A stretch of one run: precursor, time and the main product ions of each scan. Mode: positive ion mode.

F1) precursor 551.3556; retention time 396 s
90.9783 / 5
123.1157 / 6
186.0822 / 9
221.9328 / 5
299.3440 / 6
345.0879 / 7
437.2762 / 8
438.2666 / 8
548.5170 / 8
551.3568 / 100

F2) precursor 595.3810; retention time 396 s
168.0634 / 6
184.1129 / 5
184.8853 / 7
200.9494 / 12
252.8723 / 6
295.1527 / 6
337.0847 / 5
344.7929 / 4
461.2591 / 7
595.3823 / 100

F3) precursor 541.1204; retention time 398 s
200.9518 / 25
223.0664 / 3
225.0424 / 3
226.9529 / 4
256.2724 / 3
301.0570 / 3
318.0446 / 3
344.9839 / 3
346.9851 / 3
541.1216 / 100

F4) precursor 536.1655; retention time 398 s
149.0441 / 16
167.0578 / 21
281.0517 / 81
299.0636 / 100
300.0596 / 27
301.0601 / 17
341.0161 / 17
344.9802 / 28
360.0222 / 21
415.0447 / 25

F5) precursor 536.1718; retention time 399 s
147.0675 / 18
149.0447 / 68
200.9545 / 41
281.0511 / 56
283.0519 / 18
299.0587 / 100
300.0638 / 44
326.9646 / 32
344.9718 / 49
359.0185 / 19

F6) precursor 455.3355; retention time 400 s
93.0698 / 3
156.9471 / 4
166.1607 / 3
184.8902 / 12
193.0435 / 3
253.8774 / 3
256.2652 / 3
311.3268 / 3
424.2264 / 3
455.3344 / 100

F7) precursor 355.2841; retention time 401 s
77.0036 / 13
82.9444 / 16
107.0831 / 14
115.0579 / 16
133.0637 / 11
135.1214 / 13
147.1114 / 19
215.1786 / 12
339.2385 / 13
355.2814 / 100

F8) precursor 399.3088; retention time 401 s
77.0025 / 7
97.1001 / 8
119.9779 / 10
137.0551 / 11
238.0896 / 5
280.1741 / 6
346.3900 / 7
397.2901 / 8
397.3354 / 10
399.3092 / 100

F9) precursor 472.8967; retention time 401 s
90.9767 / 11
184.8935 / 12
200.9511 / 100
216.9885 / 16
226.9597 / 16
228.9960 / 12
247.0861 / 12
283.1169 / 17
310.7370 / 10
315.8144 / 15

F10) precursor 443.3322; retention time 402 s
80.9470 / 10
95.0861 / 13
128.9545 / 14
133.9746 / 12
170.9585 / 8
172.0905 / 6
175.1087 / 9
262.8642 / 5
302.1465 / 12
443.3338 / 100

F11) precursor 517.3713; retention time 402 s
83.0601 / 16
158.9599 / 9
167.0762 / 11
221.0786 / 10
242.8439 / 11
298.3436 / 12
299.0621 / 14
514.4122 / 9
515.3521 / 16
517.3743 / 100

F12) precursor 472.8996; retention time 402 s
105.0684 / 12
132.9858 / 12
150.9321 / 12
184.8884 / 12
200.9517 / 100
226.9479 / 13
274.9886 / 14
301.1402 / 15
424.7618 / 12
470.3826 / 12

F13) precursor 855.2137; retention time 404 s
184.0671 / 16
301.0607 / 24
310.9347 / 32
336.9220 / 17
378.9180 / 39
379.9245 / 12
514.8836 / 11
783.0081 / 11
853.5621 / 15
855.2086 / 100

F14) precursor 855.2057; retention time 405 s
90.9767 / 14
128.9551 / 13
174.9524 / 14
310.9267 / 18
354.8251 / 13
378.9156 / 26
446.9159 / 18
582.8679 / 24
794.5891 / 13
855.2094 / 100

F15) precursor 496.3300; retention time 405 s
90.9771 / 29
157.0853 / 9
158.9650 / 88
200.9536 / 15
226.9511 / 61
245.0806 / 8
409.2466 / 11
459.0107 / 11
494.4756 / 9
496.3305 / 100

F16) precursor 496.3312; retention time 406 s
90.9758 / 75
158.9654 / 100
226.9500 / 87
240.2657 / 13
294.2183 / 11
368.2361 / 11
419.3032 / 11
441.2527 / 12
493.2184 / 19
496.3317 / 89

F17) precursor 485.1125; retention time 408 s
90.9763 / 41
139.0051 / 18
179.1049 / 19
226.9484 / 27
228.2300 / 18
232.9257 / 22
283.2595 / 75
284.0238 / 22
482.4707 / 18
485.1076 / 100

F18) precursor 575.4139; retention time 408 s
80.9446 / 11
90.9765 / 6
121.0313 / 8
158.9630 / 5
164.9136 / 6
200.9530 / 15
340.9611 / 6
371.1559 / 7
438.2035 / 6
575.4097 / 100

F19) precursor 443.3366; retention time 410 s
109.0982 / 11
135.0832 / 9
175.0289 / 12
184.8889 / 7
186.9629 / 10
229.1600 / 12
251.2940 / 11
441.3145 / 16
441.7156 / 7
443.3349 / 100

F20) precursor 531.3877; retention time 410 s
90.9766 / 17
118.9730 / 7
123.0454 / 7
158.9613 / 6
253.2792 / 12
283.2610 / 25
294.8607 / 7
397.2109 / 5
464.3399 / 6
531.3857 / 100

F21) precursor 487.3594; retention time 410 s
83.0582 / 5
90.9768 / 15
158.9664 / 8
200.9527 / 5
231.0625 / 5
251.1467 / 5
439.2722 / 5
485.0699 / 6
485.1088 / 20
487.3610 / 100

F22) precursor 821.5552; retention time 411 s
174.9590 / 18
200.9504 / 16
226.9545 / 29
264.9302 / 12
420.9027 / 10
446.8982 / 11
488.8825 / 10
756.9541 / 10
773.4473 / 11
821.5521 / 100

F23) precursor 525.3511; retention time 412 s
182.8914 / 12
184.8841 / 19
252.8783 / 21
297.3223 / 11
320.8599 / 12
449.2797 / 12
455.2371 / 13
522.5950 / 40
523.6069 / 14
525.3522 / 100

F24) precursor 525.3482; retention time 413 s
125.0935 / 16
184.8881 / 32
252.8787 / 33
311.2972 / 15
344.0620 / 20
353.2603 / 18
522.6080 / 54
523.6019 / 42
523.6517 / 17
525.3504 / 100

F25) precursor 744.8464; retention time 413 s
200.9516 / 100
226.9501 / 12
268.8671 / 8
310.9347 / 7
336.8480 / 14
336.9232 / 60
393.0625 / 8
404.9123 / 16
451.3056 / 9
499.1568 / 8

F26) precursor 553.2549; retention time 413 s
90.9722 / 10
184.8919 / 6
209.0775 / 5
216.9217 / 12
298.3470 / 11
419.1825 / 11
550.6324 / 61
551.5760 / 6
551.6332 / 26
553.2554 / 100

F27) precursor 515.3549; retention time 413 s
174.9487 / 13
184.8893 / 13
254.1028 / 12
256.2613 / 100
274.2724 / 12
283.2613 / 53
284.2680 / 17
512.5051 / 28
513.4988 / 24
515.3555 / 98

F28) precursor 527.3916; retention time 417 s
158.9612 / 14
184.8874 / 14
226.9471 / 5
252.8749 / 5
254.8911 / 5
296.2958 / 5
311.3023 / 5
507.2739 / 4
524.5155 / 4
527.3931 / 100

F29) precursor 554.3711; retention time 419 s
90.9769 / 10
158.9641 / 9
200.9574 / 7
216.9272 / 23
226.9495 / 21
351.1082 / 9
551.6306 / 75
552.2764 / 7
552.6345 / 21
554.3729 / 100

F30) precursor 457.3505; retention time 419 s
81.0725 / 8
128.9530 / 14
184.8871 / 30
185.8891 / 13
264.0084 / 12
277.1323 / 10
315.1659 / 18
332.2295 / 9
455.3027 / 11
457.3465 / 100

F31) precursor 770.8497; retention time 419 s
123.0450 / 6
158.9628 / 21
226.9513 / 100
336.9336 / 8
362.9257 / 37
363.8307 / 6
430.9113 / 19
451.1509 / 8
523.1053 / 6
767.5459 / 8

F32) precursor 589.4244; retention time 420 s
158.9594 / 10
184.8891 / 15
200.9512 / 9
250.1724 / 8
252.8808 / 12
383.4073 / 7
386.2607 / 6
586.4650 / 10
587.5397 / 8
589.4312 / 100

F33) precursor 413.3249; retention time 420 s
80.9479 / 10
119.0840 / 5
244.1286 / 4
249.8442 / 5
251.2318 / 4
359.1737 / 4
365.1587 / 7
371.1603 / 10
396.0724 / 4
413.3247 / 100

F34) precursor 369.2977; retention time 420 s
132.1062 / 6
166.9378 / 7
184.8868 / 12
197.1010 / 8
214.9807 / 6
237.0225 / 7
284.2910 / 6
285.2618 / 8
313.2263 / 6
369.2991 / 100

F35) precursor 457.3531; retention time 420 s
184.8890 / 19
223.0894 / 7
226.9450 / 6
252.8752 / 11
309.1294 / 5
313.0149 / 7
315.1544 / 9
455.2154 / 5
455.3336 / 6
457.3502 / 100

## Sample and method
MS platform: maXis
Time: 72 h anaerobic incubation
Extract: methanol
Run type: medium control
Method: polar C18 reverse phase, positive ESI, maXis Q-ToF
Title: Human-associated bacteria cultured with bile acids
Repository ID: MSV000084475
